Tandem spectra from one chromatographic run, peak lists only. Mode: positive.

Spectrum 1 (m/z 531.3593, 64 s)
152.057; 172 | 266.089; 1000 | 267.091; 149

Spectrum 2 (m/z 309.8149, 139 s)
163.051; 60 | 173.129; 50 | 177.102; 107 | 204.135; 71 | 205.098; 1000 | 206.101; 120

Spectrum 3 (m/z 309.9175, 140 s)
173.129; 80 | 177.065; 50 | 177.102; 106 | 187.108; 52 | 201.124; 61 | 204.134; 114 | 205.098; 1000 | 206.101; 146 | 228.167; 52 | 285.850; 51

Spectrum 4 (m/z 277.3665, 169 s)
208.142; 46 | 209.129; 49 | 213.123; 1000 | 214.126; 55 | 226.155; 70 | 254.150; 119

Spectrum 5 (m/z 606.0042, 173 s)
233.163; 97 | 257.124; 143 | 258.110; 70 | 275.134; 81 | 277.189; 1000 | 277.690; 162 | 385.183; 59 | 417.878; 54 | 450.242; 62 | 489.250; 54

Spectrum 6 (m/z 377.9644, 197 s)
198.066; 53 | 200.081; 46 | 243.088; 1000 | 244.091; 187 | 359.134; 80

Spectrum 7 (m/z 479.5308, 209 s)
199.181; 787 | 200.184; 172 | 227.176; 401 | 236.094; 200 | 249.160; 342 | 253.119; 1000 | 254.121; 167 | 277.156; 157 | 357.220; 95 | 366.198; 89

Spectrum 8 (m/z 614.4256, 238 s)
213.160; 666 | 216.098; 618 | 258.109; 582 | 259.093; 796 | 313.150; 1000 | 329.181; 543 | 410.240; 673 | 412.219; 808 | 428.249; 935 | 541.333; 638

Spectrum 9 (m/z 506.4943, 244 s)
161.092; 53 | 171.113; 121 | 219.150; 771 | 220.152; 114 | 247.144; 1000 | 248.148; 214 | 260.161; 162 | 261.164; 61 | 346.213; 225 | 347.216; 83

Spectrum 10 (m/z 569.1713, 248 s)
227.104; 259 | 257.125; 317 | 356.145; 419 | 385.183; 157 | 455.212; 271 | 467.733; 161 | 468.234; 149 | 476.740; 1000 | 477.241; 571 | 477.741; 150

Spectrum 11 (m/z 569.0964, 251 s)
199.109; 145 | 227.103; 228 | 257.125; 311 | 356.145; 332 | 455.213; 220 | 467.735; 263 | 468.236; 194 | 476.741; 1000 | 477.241; 522 | 498.265; 148

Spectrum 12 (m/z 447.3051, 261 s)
271.061; 1000 | 272.063; 208 | 405.758; 194 | 406.259; 72

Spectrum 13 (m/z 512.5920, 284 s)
185.129; 56 | 199.182; 295 | 200.184; 58 | 215.140; 105 | 227.176; 718 | 228.179; 120 | 298.213; 1000 | 299.216; 166 | 369.285; 146 | 397.280; 85

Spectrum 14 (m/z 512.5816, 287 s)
185.128; 46 | 199.181; 338 | 215.139; 53 | 227.176; 868 | 228.178; 115 | 284.197; 71 | 298.213; 1000 | 299.215; 188 | 369.285; 119 | 397.281; 61

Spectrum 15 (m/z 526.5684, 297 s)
191.118; 275 | 199.108; 294 | 227.103; 696 | 277.119; 219 | 347.192; 413 | 372.699; 233 | 374.170; 658 | 417.224; 1000 | 417.725; 411 | 487.254; 204

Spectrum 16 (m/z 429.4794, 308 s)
185.105; 268 | 213.124; 795 | 217.134; 886 | 237.135; 300 | 245.128; 320 | 254.161; 1000 | 255.165; 149 | 352.199; 184 | 369.224; 458 | 401.230; 349

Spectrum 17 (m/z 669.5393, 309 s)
199.108; 221 | 205.098; 183 | 227.103; 302 | 277.118; 160 | 298.143; 120 | 392.181; 1000 | 393.184; 280 | 394.183; 93 | 463.217; 204 | 464.221; 145

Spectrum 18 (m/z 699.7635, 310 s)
356.145; 253 | 467.733; 187 | 536.273; 833 | 536.775; 654 | 537.279; 205 | 607.296; 1000 | 607.797; 825 | 608.298; 272 | 609.810; 388 | 610.310; 191

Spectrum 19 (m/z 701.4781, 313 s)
536.274; 1000 | 536.775; 518 | 537.276; 162 | 607.295; 531 | 607.797; 447 | 608.299; 219 | 609.807; 312 | 610.309; 311 | 699.356; 223 | 699.858; 170

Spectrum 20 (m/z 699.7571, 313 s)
467.736; 161 | 527.269; 124 | 536.274; 1000 | 536.775; 500 | 537.275; 193 | 607.295; 600 | 607.797; 411 | 608.297; 197 | 609.808; 324 | 610.310; 186

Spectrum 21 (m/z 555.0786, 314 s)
177.103; 414 | 199.108; 190 | 205.098; 747 | 227.103; 514 | 347.192; 318 | 374.172; 637 | 375.171; 177 | 417.223; 1000 | 417.725; 539 | 487.254; 235

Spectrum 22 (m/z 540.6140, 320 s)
185.165; 321 | 213.160; 1000 | 214.163; 128 | 227.176; 348 | 229.155; 317 | 312.228; 737 | 313.231; 155 | 326.243; 221 | 397.317; 82 | 425.312; 80

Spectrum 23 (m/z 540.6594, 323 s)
185.165; 224 | 199.181; 119 | 213.160; 1000 | 214.163; 142 | 227.176; 476 | 229.155; 170 | 312.228; 908 | 313.231; 177 | 326.243; 323 | 425.311; 120

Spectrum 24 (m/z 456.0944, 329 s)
199.181; 998 | 200.184; 148 | 213.159; 130 | 227.176; 1000 | 228.179; 157 | 229.154; 382 | 231.171; 218 | 245.185; 63 | 340.164; 105 | 355.167; 57

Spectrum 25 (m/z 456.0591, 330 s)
185.165; 43 | 199.181; 885 | 200.183; 81 | 227.176; 1000 | 228.179; 129 | 229.155; 276 | 231.171; 192 | 340.258; 48

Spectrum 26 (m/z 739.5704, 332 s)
199.181; 290 | 227.175; 334 | 299.171; 510 | 341.217; 604 | 356.144; 345 | 385.184; 245 | 412.255; 1000 | 455.211; 325 | 476.741; 272 | 525.339; 311

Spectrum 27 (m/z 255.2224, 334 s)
171.081; 61 | 181.065; 181 | 197.061; 50 | 199.076; 1000 | 200.079; 106 | 209.062; 85 | 227.071; 780 | 228.073; 129 | 237.055; 327 | 238.059; 64

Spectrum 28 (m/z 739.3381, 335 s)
255.065; 1000 | 256.068; 160 | 299.172; 310 | 341.219; 207 | 356.144; 100 | 412.257; 334 | 413.255; 102 | 455.211; 104 | 525.338; 93 | 696.355; 104

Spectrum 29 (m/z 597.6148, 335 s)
215.139; 88 | 256.166; 136 | 270.182; 1000 | 271.185; 182 | 355.270; 163 | 369.249; 193 | 383.265; 513 | 384.269; 103 | 454.338; 86 | 482.332; 138

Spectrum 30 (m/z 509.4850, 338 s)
201.122; 146 | 201.139; 86 | 217.138; 87 | 229.118; 175 | 229.133; 90 | 255.065; 1000 | 256.068; 238 | 257.129; 224 | 265.117; 88 | 344.161; 134

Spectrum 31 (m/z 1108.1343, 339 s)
295.102; 104 | 339.093; 103 | 421.346; 639 | 422.349; 276 | 439.357; 1000 | 440.359; 366 | 457.367; 336 | 458.370; 149 | 597.376; 105 | 615.387; 101

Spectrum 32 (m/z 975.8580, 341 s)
331.262; 111 | 339.094; 117 | 421.345; 539 | 422.346; 166 | 439.356; 878 | 440.359; 274 | 441.363; 100 | 457.367; 1000 | 458.371; 337 | 615.388; 203

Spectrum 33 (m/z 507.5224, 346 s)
217.134; 870 | 218.138; 180 | 245.129; 1000 | 246.132; 279 | 263.139; 452 | 264.140; 55 | 360.192; 286 | 361.194; 74 | 392.196; 344 | 393.199; 111

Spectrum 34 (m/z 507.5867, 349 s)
217.134; 655 | 218.137; 129 | 245.129; 1000 | 246.132; 172 | 263.139; 275 | 264.143; 57 | 360.191; 186 | 361.194; 59 | 392.196; 196 | 393.200; 74

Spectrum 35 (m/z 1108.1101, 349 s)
321.080; 104 | 381.314; 113 | 421.346; 592 | 422.349; 233 | 423.360; 136 | 439.356; 1000 | 440.359; 298 | 457.366; 240 | 571.395; 126 | 597.375; 114

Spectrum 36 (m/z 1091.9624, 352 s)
381.314; 158 | 421.345; 679 | 422.350; 237 | 439.356; 1000 | 440.359; 567 | 457.366; 356 | 506.221; 230 | 506.553; 180 | 506.886; 239 | 571.399; 167

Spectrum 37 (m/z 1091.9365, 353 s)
421.345; 487 | 422.348; 139 | 439.356; 1000 | 440.359; 406 | 457.367; 254 | 506.220; 301 | 506.556; 172 | 506.886; 332 | 507.222; 238 | 759.827; 168

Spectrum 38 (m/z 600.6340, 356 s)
213.123; 1000 | 214.127; 106 | 245.092; 67 | 262.117; 153 | 302.098; 104 | 355.162; 77 | 399.113; 183 | 416.144; 117 | 546.181; 98 | 563.211; 100

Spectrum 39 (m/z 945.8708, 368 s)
409.345; 101 | 421.345; 901 | 422.348; 312 | 423.358; 119 | 439.356; 1000 | 440.359; 428 | 457.367; 265 | 571.398; 193 | 615.388; 110 | 759.830; 101

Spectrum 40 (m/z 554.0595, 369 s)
187.145; 371 | 221.129; 877 | 227.115; 990 | 231.113; 383 | 249.125; 530 | 506.221; 914 | 506.554; 897 | 506.887; 1000 | 507.221; 889 | 507.553; 450

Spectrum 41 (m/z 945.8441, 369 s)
409.350; 76 | 421.346; 779 | 422.350; 277 | 423.357; 147 | 439.356; 1000 | 440.359; 289 | 457.367; 142 | 571.401; 151 | 615.385; 82 | 759.826; 103

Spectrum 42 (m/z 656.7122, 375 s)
215.140; 425 | 221.129; 596 | 231.114; 985 | 243.134; 783 | 249.124; 746 | 277.118; 1000 | 295.129; 424 | 344.197; 934 | 408.213; 325 | 491.249; 389

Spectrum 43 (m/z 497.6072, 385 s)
219.211; 576 | 229.180; 335 | 237.222; 1000 | 238.225; 252 | 243.196; 243 | 255.232; 414 | 311.258; 723 | 312.261; 167 | 329.268; 731 | 330.271; 172

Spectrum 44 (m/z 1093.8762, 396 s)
239.092; 340 | 253.107; 354 | 257.102; 400 | 271.118; 1000 | 272.123; 264 | 275.113; 243 | 289.129; 358 | 307.139; 468 | 321.155; 853 | 453.195; 360

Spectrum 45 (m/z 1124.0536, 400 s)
271.119; 209 | 321.155; 1000 | 321.190; 205 | 322.157; 231 | 323.134; 699 | 324.137; 107 | 483.206; 233 | 604.307; 112 | 604.640; 214 | 604.971; 150

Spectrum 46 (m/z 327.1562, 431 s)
208.983; 82 | 209.992; 59 | 223.000; 73 | 235.000; 62 | 238.017; 45 | 273.052; 44 | 291.062; 1000 | 292.065; 198 | 293.059; 78 | 309.073; 234

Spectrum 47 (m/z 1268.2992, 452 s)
253.108; 90 | 271.117; 404 | 289.129; 168 | 307.138; 273 | 321.155; 1000 | 321.191; 285 | 322.158; 111 | 323.134; 91 | 431.190; 106 | 467.211; 141

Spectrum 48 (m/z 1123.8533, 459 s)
239.092; 182 | 253.107; 315 | 257.103; 264 | 271.118; 691 | 272.122; 208 | 289.129; 286 | 307.139; 437 | 321.155; 1000 | 321.190; 183 | 337.149; 513

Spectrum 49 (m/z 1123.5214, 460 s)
161.118; 237 | 253.108; 252 | 257.103; 232 | 271.117; 1000 | 289.128; 311 | 307.139; 614 | 321.154; 987 | 321.190; 279 | 337.148; 608 | 431.191; 282

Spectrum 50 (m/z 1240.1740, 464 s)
253.107; 155 | 271.118; 389 | 289.129; 133 | 307.139; 275 | 321.155; 1000 | 321.191; 290 | 322.158; 168 | 431.191; 119 | 439.181; 220 | 467.212; 139

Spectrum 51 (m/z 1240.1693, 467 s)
253.107; 130 | 271.118; 415 | 289.128; 117 | 307.139; 286 | 321.155; 1000 | 321.191; 347 | 322.158; 168 | 431.190; 125 | 439.181; 223 | 467.212; 140

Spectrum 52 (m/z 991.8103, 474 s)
171.138; 368 | 189.148; 143 | 253.109; 102 | 271.118; 257 | 289.129; 118 | 321.154; 862 | 322.158; 181 | 323.135; 1000 | 324.137; 100 | 349.221; 172

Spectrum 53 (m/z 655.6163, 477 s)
161.081; 221 | 171.138; 1000 | 189.149; 242 | 239.092; 238 | 253.107; 568 | 257.102; 387 | 271.118; 741 | 281.174; 193 | 289.129; 217 | 307.139; 321

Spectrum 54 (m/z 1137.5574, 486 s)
171.139; 298 | 253.106; 297 | 257.102; 219 | 271.118; 833 | 289.128; 277 | 307.138; 692 | 321.154; 1000 | 323.133; 832 | 349.222; 519 | 469.191; 208

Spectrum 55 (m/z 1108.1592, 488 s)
253.107; 184 | 257.102; 91 | 271.118; 513 | 289.128; 167 | 307.139; 272 | 321.155; 1000 | 321.191; 341 | 322.158; 155 | 431.191; 103 | 467.212; 88

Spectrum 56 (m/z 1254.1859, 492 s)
253.108; 126 | 271.118; 346 | 293.122; 151 | 307.139; 133 | 321.154; 1000 | 321.191; 293 | 322.157; 189 | 439.179; 128 | 453.195; 184 | 1151.571; 126

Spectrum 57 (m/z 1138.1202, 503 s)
171.139; 319 | 189.148; 236 | 253.107; 359 | 271.118; 890 | 289.129; 420 | 307.139; 636 | 321.154; 738 | 323.133; 1000 | 324.137; 172 | 349.221; 529

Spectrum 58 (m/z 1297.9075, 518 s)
171.138; 115 | 189.149; 111 | 253.108; 127 | 271.118; 416 | 289.128; 134 | 307.139; 219 | 321.155; 1000 | 322.158; 204 | 349.222; 448 | 467.212; 133

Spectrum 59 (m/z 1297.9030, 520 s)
189.149; 124 | 253.107; 142 | 271.118; 354 | 307.139; 196 | 321.154; 1000 | 322.158; 218 | 349.220; 335 | 365.215; 126 | 431.191; 197 | 1295.656; 149

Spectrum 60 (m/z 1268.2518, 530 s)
171.139; 114 | 189.149; 111 | 253.107; 130 | 271.118; 431 | 289.128; 135 | 307.139; 252 | 321.155; 1000 | 322.158; 164 | 349.222; 352 | 439.181; 262

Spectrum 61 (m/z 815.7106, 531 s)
171.137; 324 | 253.107; 366 | 257.103; 234 | 271.118; 811 | 289.128; 390 | 307.140; 350 | 321.154; 1000 | 322.158; 253 | 349.221; 441 | 439.180; 257

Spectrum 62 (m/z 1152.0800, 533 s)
171.138; 212 | 253.107; 268 | 271.118; 680 | 289.127; 212 | 307.139; 451 | 321.154; 1000 | 322.157; 183 | 337.149; 589 | 349.222; 447 | 431.191; 195

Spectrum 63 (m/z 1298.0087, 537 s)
171.139; 141 | 189.149; 120 | 271.117; 179 | 293.123; 133 | 321.155; 1000 | 322.158; 169 | 337.149; 704 | 349.222; 481 | 975.505; 129 | 1267.626; 126

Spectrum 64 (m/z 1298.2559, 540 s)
171.139; 123 | 189.149; 123 | 271.118; 175 | 293.123; 93 | 321.154; 1000 | 322.159; 135 | 337.149; 581 | 338.153; 112 | 349.222; 301 | 497.222; 130

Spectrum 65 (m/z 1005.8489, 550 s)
171.139; 1000 | 189.149; 360 | 271.117; 380 | 321.154; 878 | 337.147; 596 | 338.149; 219 | 349.222; 438 | 660.285; 214 | 961.481; 280 | 962.485; 234

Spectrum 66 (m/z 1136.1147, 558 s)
171.139; 250 | 189.149; 144 | 253.107; 163 | 271.118; 500 | 289.128; 160 | 307.139; 265 | 321.155; 1000 | 322.157; 157 | 349.222; 306 | 431.190; 93

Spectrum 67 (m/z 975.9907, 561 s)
171.138; 140 | 253.107; 153 | 271.118; 477 | 272.121; 123 | 289.130; 159 | 307.139; 280 | 321.155; 1000 | 322.158; 168 | 349.223; 425 | 431.189; 139

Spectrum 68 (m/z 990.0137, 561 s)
171.139; 392 | 172.142; 111 | 189.149; 154 | 253.107; 105 | 271.118; 274 | 289.128; 121 | 303.143; 91 | 321.154; 1000 | 322.157; 196 | 349.223; 302

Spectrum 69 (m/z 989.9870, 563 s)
161.080; 81 | 171.138; 290 | 189.150; 130 | 190.152; 64 | 271.116; 286 | 281.174; 97 | 303.144; 123 | 321.154; 1000 | 322.158; 302 | 349.221; 246

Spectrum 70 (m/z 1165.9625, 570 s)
171.139; 432 | 189.150; 136 | 271.117; 229 | 281.173; 94 | 321.154; 1000 | 322.159; 153 | 337.149; 542 | 349.222; 333 | 943.527; 396 | 944.534; 142

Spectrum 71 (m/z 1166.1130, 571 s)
171.138; 272 | 189.149; 174 | 271.118; 283 | 281.174; 99 | 321.155; 1000 | 322.157; 176 | 337.150; 467 | 338.153; 80 | 349.222; 411 | 943.525; 99

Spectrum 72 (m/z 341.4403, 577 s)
158.061; 82 | 172.076; 46 | 196.112; 77 | 200.071; 215 | 202.087; 48 | 217.098; 97 | 268.206; 150 | 282.185; 69 | 324.196; 1000 | 325.199; 216

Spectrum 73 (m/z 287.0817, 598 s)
170.023; 46 | 259.089; 45 | 287.082; 1000

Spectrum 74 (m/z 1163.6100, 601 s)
199.170; 317 | 217.181; 248 | 253.107; 238 | 271.118; 492 | 289.129; 171 | 307.140; 186 | 321.154; 1000 | 337.149; 230 | 349.220; 171 | 431.189; 172

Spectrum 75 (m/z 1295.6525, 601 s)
199.169; 323 | 217.180; 372 | 257.103; 119 | 271.119; 431 | 307.139; 285 | 321.154; 1000 | 322.157; 233 | 377.252; 213 | 439.182; 296 | 467.212; 134

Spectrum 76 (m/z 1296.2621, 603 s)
199.169; 247 | 217.180; 320 | 253.107; 125 | 271.118; 323 | 307.139; 238 | 321.155; 1000 | 322.157; 185 | 377.253; 235 | 439.180; 272 | 467.212; 130

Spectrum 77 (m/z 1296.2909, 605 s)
199.170; 203 | 217.180; 158 | 271.118; 332 | 307.139; 253 | 321.155; 1000 | 322.158; 217 | 377.253; 247 | 431.192; 116 | 439.182; 161 | 467.214; 119

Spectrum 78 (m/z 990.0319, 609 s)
171.139; 438 | 189.151; 188 | 271.118; 443 | 281.174; 117 | 289.127; 134 | 321.154; 1000 | 322.158; 210 | 349.221; 238 | 941.513; 139 | 942.523; 105

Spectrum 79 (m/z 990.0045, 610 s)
171.138; 360 | 189.149; 152 | 271.117; 287 | 281.176; 98 | 289.129; 66 | 303.142; 84 | 321.154; 1000 | 322.158; 166 | 349.222; 265 | 941.511; 84

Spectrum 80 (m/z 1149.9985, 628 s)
171.138; 199 | 189.149; 143 | 271.117; 228 | 281.174; 70 | 289.128; 66 | 303.142; 72 | 321.154; 1000 | 322.158; 167 | 349.221; 367 | 350.225; 87

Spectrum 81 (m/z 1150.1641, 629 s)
171.138; 183 | 189.149; 125 | 271.118; 196 | 281.174; 78 | 303.145; 63 | 321.155; 1000 | 322.157; 191 | 349.222; 327 | 350.226; 76 | 481.227; 54

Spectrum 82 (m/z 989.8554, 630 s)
161.081; 92 | 171.138; 522 | 189.148; 271 | 253.108; 87 | 271.119; 287 | 281.176; 160 | 321.154; 1000 | 322.156; 172 | 349.222; 184 | 823.479; 87

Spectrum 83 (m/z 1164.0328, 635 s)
199.169; 532 | 217.180; 452 | 253.108; 173 | 271.117; 426 | 289.128; 136 | 307.139; 197 | 321.154; 1000 | 322.157; 197 | 377.253; 294 | 467.210; 161

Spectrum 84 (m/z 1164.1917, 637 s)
199.170; 508 | 200.173; 104 | 217.180; 360 | 253.107; 194 | 271.118; 436 | 289.128; 180 | 307.139; 246 | 321.154; 1000 | 322.157; 161 | 377.253; 275

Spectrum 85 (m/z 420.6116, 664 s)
147.119; 82 | 175.148; 186 | 189.164; 56 | 277.217; 62 | 285.223; 54 | 303.232; 1000 | 304.235; 193 | 320.259; 116

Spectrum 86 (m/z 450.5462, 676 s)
156.101; 111 | 174.114; 96 | 175.148; 445 | 179.108; 74 | 263.198; 72 | 303.231; 1000 | 304.234; 255 | 321.240; 161 | 322.243; 80 | 432.308; 110

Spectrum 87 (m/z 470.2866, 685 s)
300.153; 35 | 341.208; 82 | 470.287; 1000

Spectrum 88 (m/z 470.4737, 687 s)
300.156; 719 | 301.217; 524 | 341.208; 1000 | 356.221; 553

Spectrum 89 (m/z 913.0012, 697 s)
301.216; 50 | 319.226; 274 | 320.229; 69 | 448.304; 324 | 449.308; 108 | 470.287; 1000 | 471.289; 160

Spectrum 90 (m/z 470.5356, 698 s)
341.207; 736 | 448.304; 1000 | 449.308; 534 | 468.272; 169

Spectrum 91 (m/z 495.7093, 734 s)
183.116; 543 | 195.117; 804 | 207.116; 768 | 209.132; 757 | 221.133; 843 | 233.133; 623 | 235.148; 1000 | 247.148; 678 | 261.163; 578 | 381.257; 653

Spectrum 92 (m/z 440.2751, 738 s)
284.162; 30 | 311.198; 117 | 312.201; 35 | 440.276; 1000

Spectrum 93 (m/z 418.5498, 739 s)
147.117; 104 | 156.103; 71 | 175.148; 132 | 176.152; 47 | 289.216; 1000 | 290.219; 204

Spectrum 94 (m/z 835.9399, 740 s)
147.118; 54 | 156.103; 107 | 263.201; 66 | 289.216; 1000 | 290.219; 368 | 418.294; 371 | 419.296; 92

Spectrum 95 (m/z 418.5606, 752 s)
156.103; 96 | 173.132; 73 | 181.122; 73 | 187.150; 61 | 215.179; 74 | 219.140; 81 | 233.155; 61 | 289.215; 1000 | 290.219; 216 | 303.231; 94

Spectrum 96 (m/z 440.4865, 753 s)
311.197; 1000

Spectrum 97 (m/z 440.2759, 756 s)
270.148; 51 | 440.275; 1000

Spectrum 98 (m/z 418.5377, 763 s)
161.133; 114 | 175.149; 55 | 195.138; 82 | 201.164; 61 | 215.179; 91 | 263.200; 42 | 271.205; 70 | 289.216; 1000 | 290.219; 259 | 291.220; 52

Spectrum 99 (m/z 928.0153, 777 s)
175.149; 184 | 303.232; 578 | 306.242; 199 | 317.246; 494 | 335.258; 1000 | 336.261; 234 | 432.310; 158 | 446.323; 215 | 464.336; 489 | 465.341; 163

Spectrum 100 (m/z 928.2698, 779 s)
303.231; 428 | 306.240; 146 | 317.248; 358 | 318.251; 169 | 335.258; 521 | 336.259; 173 | 446.324; 160 | 464.336; 1000 | 465.339; 255 | 486.316; 226

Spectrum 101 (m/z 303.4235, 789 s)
175.149; 1000

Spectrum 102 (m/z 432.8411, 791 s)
147.118; 50 | 156.103; 52 | 175.149; 118 | 303.232; 1000 | 304.236; 192

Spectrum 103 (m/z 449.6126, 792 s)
156.103; 48 | 175.148; 70 | 247.169; 41 | 285.221; 60 | 303.232; 1000 | 304.235; 321 | 341.178; 113

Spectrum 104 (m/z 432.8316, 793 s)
147.118; 48 | 156.103; 47 | 175.149; 120 | 303.232; 1000 | 304.235; 208

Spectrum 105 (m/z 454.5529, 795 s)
284.164; 54 | 303.232; 67 | 325.213; 352 | 326.217; 75 | 327.222; 48 | 410.301; 47 | 432.310; 1000 | 433.313; 209 | 434.319; 55 | 451.279; 51

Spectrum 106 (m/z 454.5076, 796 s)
283.167; 98 | 284.160; 106 | 303.230; 150 | 304.238; 85 | 325.214; 653 | 326.216; 261 | 432.311; 1000 | 433.313; 390

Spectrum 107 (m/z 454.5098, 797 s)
283.165; 335 | 303.232; 326 | 325.213; 1000 | 326.215; 267 | 348.215; 326

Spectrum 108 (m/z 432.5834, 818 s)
147.119; 94 | 175.148; 181 | 189.163; 54 | 303.232; 1000 | 304.235; 295

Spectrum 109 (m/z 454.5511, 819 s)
297.187; 153 | 325.213; 1000

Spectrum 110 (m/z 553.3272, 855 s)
517.305; 41 | 535.313; 137 | 536.322; 77 | 553.327; 1000

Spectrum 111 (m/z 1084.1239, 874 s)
491.327; 118 | 492.332; 71 | 535.317; 82 | 553.328; 1000 | 554.331; 436 | 555.332; 120

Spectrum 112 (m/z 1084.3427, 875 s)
491.328; 156 | 492.330; 43 | 509.337; 50 | 535.316; 79 | 553.329; 1000 | 554.331; 381 | 555.333; 86

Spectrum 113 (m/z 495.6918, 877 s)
183.117; 721 | 195.118; 748 | 207.117; 714 | 221.133; 772 | 223.147; 847 | 235.148; 769 | 247.147; 735 | 259.147; 1000 | 261.163; 997 | 381.257; 810

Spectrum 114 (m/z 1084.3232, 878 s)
491.327; 120 | 492.330; 44 | 509.337; 41 | 535.316; 92 | 553.328; 1000 | 554.331; 402 | 555.333; 99

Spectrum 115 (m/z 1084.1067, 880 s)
491.328; 110 | 492.329; 53 | 509.341; 53 | 535.318; 72 | 536.318; 53 | 553.327; 1000 | 554.331; 403 | 555.336; 182 | 556.338; 50

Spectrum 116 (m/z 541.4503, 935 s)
541.449; 1000

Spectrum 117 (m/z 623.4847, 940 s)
269.281; 72 | 282.282; 58 | 325.275; 62 | 523.394; 67 | 623.484; 1000

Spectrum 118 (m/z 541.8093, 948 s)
205.199; 251 | 337.263; 1000 | 338.267; 387 | 349.263; 292

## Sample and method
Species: Sorangium cellulosum
Mass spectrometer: maXis 4G
Method: SPL-MS2
Strain: So ce38
Medium: A medium
Extract: culture extract
Title: Sorangium cellulosum So ce38 and So ceGT47, various media, auto-MS2 and SPL-MS2
Repository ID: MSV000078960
